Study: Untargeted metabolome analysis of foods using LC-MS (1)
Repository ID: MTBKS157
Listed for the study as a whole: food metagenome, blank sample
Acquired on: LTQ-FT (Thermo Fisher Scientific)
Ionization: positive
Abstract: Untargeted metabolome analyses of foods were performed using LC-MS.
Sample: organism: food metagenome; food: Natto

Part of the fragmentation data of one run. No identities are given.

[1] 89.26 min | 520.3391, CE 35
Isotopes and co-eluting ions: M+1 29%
184.0187 16
185.0795 1
502.4140 100
503.4055 30

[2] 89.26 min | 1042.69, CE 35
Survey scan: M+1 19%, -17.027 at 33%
475.5516 21
502.3355 25
503.5502 59
504.5007 49
505.4729 27
520.5475 98
521.4579 76
522.4586 100
523.5635 63
534.3435 11
542.1923 9
568.5891 9
625.2257 33
626.0031 8
626.6259 8
678.7229 13
683.7010 12
814.6375 9
966.6211 14
978.8298 15
1006.6968 24
1024.3772 25

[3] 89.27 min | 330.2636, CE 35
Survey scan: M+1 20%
105.8854 100
151.0330 2
284.2876 7
301.9298 1
312.2717 98
313.2263 9
314.9785 1

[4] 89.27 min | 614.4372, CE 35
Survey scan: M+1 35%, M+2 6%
245.1373 100
341.9680 8
370.1668 34
412.9664 16
425.9067 8
483.0599 64
522.2917 7
526.7873 3
566.1901 4
571.4561 4
596.2669 80
597.5439 3
599.8673 11

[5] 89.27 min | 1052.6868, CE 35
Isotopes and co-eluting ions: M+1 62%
361.2877 6
441.2170 8
442.5331 12
480.8101 6
554.6532 7
594.2377 7
596.0985 6
676.2539 12
685.5096 94
686.5226 76
693.5164 6
694.4823 10
809.7361 7
876.3878 10
921.5895 29
922.6259 17
940.4619 10
1017.6079 15
1020.6859 6
1025.6721 7
1034.8162 17
1035.5845 100

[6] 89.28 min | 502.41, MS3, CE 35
165.9986 2
181.0747 2
307.4833 2
319.3829 1
443.3243 100
444.2501 12

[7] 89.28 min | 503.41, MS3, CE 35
150.9850 1
320.4503 2
444.1941 100

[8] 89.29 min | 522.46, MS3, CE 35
170.1854 3
183.9224 22
185.0483 18
487.9370 4
504.4236 100

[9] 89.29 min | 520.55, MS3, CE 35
184.1999 71
455.5247 9
502.4589 100
503.5446 27

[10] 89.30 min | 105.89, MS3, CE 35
59.9086 100
76.9165 21
87.9358 44

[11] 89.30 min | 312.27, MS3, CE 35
79.7993 1
137.3544 3
175.3341 1
199.0829 1
225.1597 3
238.3019 2
266.3773 100
284.2257 17
294.3284 4

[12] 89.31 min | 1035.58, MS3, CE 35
395.3169 11
442.1654 12
463.2561 22
464.2632 8
556.7947 16
570.5133 15
581.0741 11
631.3994 26
649.3301 20
685.4169 27
764.9034 52
786.4587 19
805.5409 10
876.4502 11
881.5049 9
904.7859 57
922.3094 31
922.9474 100
990.9753 31
1008.1404 13
1017.2827 38
1018.0947 55

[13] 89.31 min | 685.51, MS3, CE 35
212.1615 13
312.5603 39
335.5157 48
395.3312 16
441.5358 100
554.2923 16
597.4310 18

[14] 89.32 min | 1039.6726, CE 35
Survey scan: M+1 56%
502.5054 34
520.4453 100
534.4569 9
623.3989 12
685.3006 3
686.4861 2
907.7213 2
908.5967 1
980.4617 2
1020.5753 5
1021.7173 2

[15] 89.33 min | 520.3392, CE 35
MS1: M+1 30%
184.0123 20
184.9974 1
502.4351 100
503.5041 44

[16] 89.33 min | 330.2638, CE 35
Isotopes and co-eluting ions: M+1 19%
105.9966 81
136.9099 1
284.2070 5
286.2892 1
288.9469 1
312.2481 100
313.3666 11

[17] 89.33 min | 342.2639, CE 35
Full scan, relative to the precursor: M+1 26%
105.9840 55
135.1566 4
137.0488 2
149.0347 7
163.1293 10
185.1900 2
201.1035 2
211.1141 2
219.2211 16
226.2367 1
237.2297 29
239.1410 2
255.1181 29
258.2589 8
300.3038 1
310.9360 1
323.3423 8
324.3862 100
325.1956 2
332.9162 4

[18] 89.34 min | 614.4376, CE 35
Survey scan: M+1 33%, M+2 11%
199.1252 4
245.1351 100
258.1171 4
324.9856 3
370.2576 57
397.0496 4
398.2767 2
399.3381 2
413.3329 14
426.1227 5
427.3466 13
440.3213 2
450.5359 3
465.1522 3
472.3568 4
475.8100 5
482.4985 8
483.2313 70
497.3597 2
501.2158 8
564.4763 4
596.3019 52

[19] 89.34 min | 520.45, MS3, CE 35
184.0683 15
258.1505 1
502.4557 100

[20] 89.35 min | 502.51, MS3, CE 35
145.1735 1
175.2899 1
180.9028 4
199.1684 2
205.4955 13
271.2716 3
412.7308 2
443.3257 100

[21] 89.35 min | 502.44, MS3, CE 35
162.9538 2
180.9606 2
249.1498 1
263.2849 1
307.2963 2
443.3233 100
444.3832 17

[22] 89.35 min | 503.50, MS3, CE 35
149.6109 1
163.0614 3
181.1540 2
289.5831 1
308.3016 4
320.2692 2
443.5720 21
444.4164 100

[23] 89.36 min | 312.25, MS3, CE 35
108.8180 3
111.0195 2
123.3522 1
165.1825 1
225.5780 5
238.2794 2
266.2318 100
284.2418 19

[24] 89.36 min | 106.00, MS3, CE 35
59.9606 100
83.1399 7
87.8291 9

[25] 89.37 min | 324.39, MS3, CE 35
98.1600 3
105.1138 8
119.9238 3
141.9912 5
149.2760 6
162.8757 7
165.8949 8
168.1022 4
168.8797 4
180.3815 3
184.1516 7
198.1568 11
212.1397 10
226.2771 10
237.4991 11
249.0417 3
254.2303 8
268.2691 14
278.3890 100
288.3306 2
296.3345 33
306.3302 32

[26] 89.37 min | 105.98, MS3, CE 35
59.8163 100
88.0589 15

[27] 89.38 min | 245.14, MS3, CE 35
86.0726 100
131.9966 27
199.0657 78
226.8543 65
227.5157 16

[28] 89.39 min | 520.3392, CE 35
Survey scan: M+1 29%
184.0216 15
502.4112 100

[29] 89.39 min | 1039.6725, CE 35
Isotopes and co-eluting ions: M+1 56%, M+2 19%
443.4731 2
502.4441 39
520.3676 100
534.5329 7
623.3164 11
671.5272 2
679.2181 1
685.4066 3
908.2838 1
980.7129 2
1020.4423 4
1021.3433 3

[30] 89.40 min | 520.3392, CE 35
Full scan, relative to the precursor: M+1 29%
184.0894 17
185.0999 7
186.1570 3
502.4623 5
503.5211 76
504.4815 100
